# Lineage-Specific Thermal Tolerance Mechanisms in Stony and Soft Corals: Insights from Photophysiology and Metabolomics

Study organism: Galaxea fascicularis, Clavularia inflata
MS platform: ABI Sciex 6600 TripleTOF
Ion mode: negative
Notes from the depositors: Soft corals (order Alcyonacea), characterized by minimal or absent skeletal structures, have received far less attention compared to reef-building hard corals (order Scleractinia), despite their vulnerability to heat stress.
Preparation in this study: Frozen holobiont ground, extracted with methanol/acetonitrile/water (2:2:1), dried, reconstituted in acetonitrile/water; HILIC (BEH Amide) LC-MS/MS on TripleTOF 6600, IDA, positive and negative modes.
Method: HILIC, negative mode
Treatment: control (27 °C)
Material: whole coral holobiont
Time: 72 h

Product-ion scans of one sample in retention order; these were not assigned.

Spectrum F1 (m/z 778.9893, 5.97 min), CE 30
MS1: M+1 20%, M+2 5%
141.017[6] 286.975[7] 328.986[11] 368.980[18] 410.983[41] 450.980[40] 492.992[29] 532.982[100] 574.985[8] 575.002[6] 614.984[86] 696.986[17] 697.020[5]

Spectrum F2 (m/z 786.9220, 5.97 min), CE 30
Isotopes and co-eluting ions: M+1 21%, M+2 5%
141.017[11] 376.909[5] 458.910[10] 540.911[50] 622.918[100] 704.919[49]

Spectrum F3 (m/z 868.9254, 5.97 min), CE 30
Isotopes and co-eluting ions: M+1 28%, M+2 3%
141.018[11] 540.907[6] 622.917[46] 704.920[100] 786.924[65]

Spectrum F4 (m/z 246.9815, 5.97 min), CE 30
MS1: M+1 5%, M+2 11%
59.015[100]

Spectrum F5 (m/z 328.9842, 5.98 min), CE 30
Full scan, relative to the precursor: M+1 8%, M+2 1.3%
59.014[55] 141.017[100] 164.976[7] 246.977[5]

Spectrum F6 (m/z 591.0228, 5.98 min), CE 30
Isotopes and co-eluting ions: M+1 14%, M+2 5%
141.017[100] 223.019[36] 246.981[5] 263.012[23] 305.025[23] 328.982[6] 345.019[22]

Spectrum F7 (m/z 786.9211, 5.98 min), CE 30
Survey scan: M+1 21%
141.017[12] 458.902[6] 540.913[32] 622.911[100] 623.048[5] 704.916[26] 704.965[6]

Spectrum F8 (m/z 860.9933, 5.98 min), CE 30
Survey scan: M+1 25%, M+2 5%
141.018[9] 410.989[20] 450.981[13] 492.989[16] 532.972[40] 532.990[35] 574.996[20] 614.988[100] 656.991[6] 657.011[7] 696.990[81] 739.000[5] 779.004[8]

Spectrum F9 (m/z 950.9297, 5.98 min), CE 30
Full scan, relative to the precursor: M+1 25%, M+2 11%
141.017[21] 622.917[11] 704.920[27] 786.921[69] 787.016[6] 868.940[100] 950.939[17]

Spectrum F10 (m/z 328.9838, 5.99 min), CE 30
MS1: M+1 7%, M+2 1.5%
59.014[57] 141.017[100] 164.977[6] 246.981[4]

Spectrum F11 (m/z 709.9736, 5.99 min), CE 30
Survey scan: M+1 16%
59.014[15] 141.017[100] 223.020[6] 246.979[6] 540.920[4] 622.922[17] 704.907[36] 704.936[18]

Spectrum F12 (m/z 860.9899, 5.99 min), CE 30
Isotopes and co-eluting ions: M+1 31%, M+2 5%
141.016[6] 328.985[7] 387.023[6] 410.985[13] 450.979[17] 492.988[16] 532.987[43] 574.993[18] 614.988[100] 656.999[15] 696.984[69] 778.988[19] 779.018[4]

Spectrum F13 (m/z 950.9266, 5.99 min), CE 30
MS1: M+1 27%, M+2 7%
141.018[30] 622.903[7] 704.924[34] 786.927[100] 868.920[79] 950.930[7]

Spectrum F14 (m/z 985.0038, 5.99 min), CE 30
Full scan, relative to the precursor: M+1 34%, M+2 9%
410.990[5] 492.986[8] 574.995[17] 656.995[50] 739.002[100] 821.006[64] 903.007[18]

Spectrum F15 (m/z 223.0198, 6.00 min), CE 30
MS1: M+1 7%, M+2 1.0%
59.016[100]

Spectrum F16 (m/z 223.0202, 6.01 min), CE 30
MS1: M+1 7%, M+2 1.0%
59.016[100]

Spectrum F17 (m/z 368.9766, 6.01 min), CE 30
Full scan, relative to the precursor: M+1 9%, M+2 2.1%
59.014[31] 141.018[9] 186.964[5] 204.971[100] 246.981[11]

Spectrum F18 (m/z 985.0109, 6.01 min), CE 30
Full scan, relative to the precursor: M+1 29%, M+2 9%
410.985[6] 492.996[7] 574.995[21] 657.001[56] 739.002[100] 821.006[64] 903.015[15]

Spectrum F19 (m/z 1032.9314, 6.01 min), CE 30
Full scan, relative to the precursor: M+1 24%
141.016[20] 704.930[6] 786.933[21] 868.931[59] 950.934[100] 1032.933[28]

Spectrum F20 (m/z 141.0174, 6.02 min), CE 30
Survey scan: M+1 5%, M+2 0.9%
59.016[100]

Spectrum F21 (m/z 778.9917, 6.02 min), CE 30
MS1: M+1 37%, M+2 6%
328.981[16] 368.976[19] 410.986[76] 450.979[51] 492.987[24] 532.982[100] 574.986[14] 614.991[70] 696.980[14]

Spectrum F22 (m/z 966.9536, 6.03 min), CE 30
141.017[13] 516.955[17] 556.950[14] 598.942[6] 638.946[21] 638.971[7] 680.946[10] 680.966[5] 720.958[65] 762.980[16] 802.954[100] 803.023[6] 844.966[10] 866.963[12] 884.919[14] 884.967[89] 966.961[11]

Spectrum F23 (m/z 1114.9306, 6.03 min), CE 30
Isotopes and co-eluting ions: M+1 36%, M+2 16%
141.018[15] 786.937[7] 868.900[7] 868.932[15] 868.957[6] 950.885[9] 950.922[50] 991.936[14] 1032.947[100] 1033.030[7] 1073.945[11] 1114.932[61]

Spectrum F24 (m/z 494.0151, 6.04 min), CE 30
59.014[14] 141.016[50] 246.981[100] 247.985[74] 270.938[5] 310.935[7] 328.982[16] 329.988[35] 352.942[28] 392.939[18] 434.951[36] 474.937[23]

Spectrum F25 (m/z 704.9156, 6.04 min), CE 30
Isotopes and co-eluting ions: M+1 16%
141.016[12] 376.904[8] 458.905[55] 540.917[100] 622.898[8] 622.928[9]

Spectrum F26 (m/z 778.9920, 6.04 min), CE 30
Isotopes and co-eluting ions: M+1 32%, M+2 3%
141.016[7] 328.983[14] 368.973[18] 410.988[59] 450.982[27] 492.991[26] 532.978[100] 574.989[18] 614.980[60] 697.012[5]

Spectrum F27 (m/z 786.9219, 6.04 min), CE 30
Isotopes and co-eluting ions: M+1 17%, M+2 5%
141.014[6] 141.020[7] 458.888[5] 458.912[6] 540.898[9] 540.916[19] 622.912[100] 704.916[30]

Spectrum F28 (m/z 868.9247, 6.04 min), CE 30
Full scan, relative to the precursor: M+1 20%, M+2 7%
59.014[6] 141.017[23] 540.912[9] 622.911[48] 704.919[100] 786.920[49]

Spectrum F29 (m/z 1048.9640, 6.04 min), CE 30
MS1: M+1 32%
141.015[30] 720.926[5] 720.956[61] 802.944[72] 802.982[5] 844.952[16] 884.917[32] 884.963[100] 885.010[27] 966.886[17] 966.938[93] 966.968[88] 967.011[6] 967.321[6] 1048.951[12]

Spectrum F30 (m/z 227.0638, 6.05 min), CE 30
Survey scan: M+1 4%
56.997[6] 59.015[100] 86.023[5] 99.005[4] 109.040[14] 127.050[33] 128.036[10] 145.063[26]
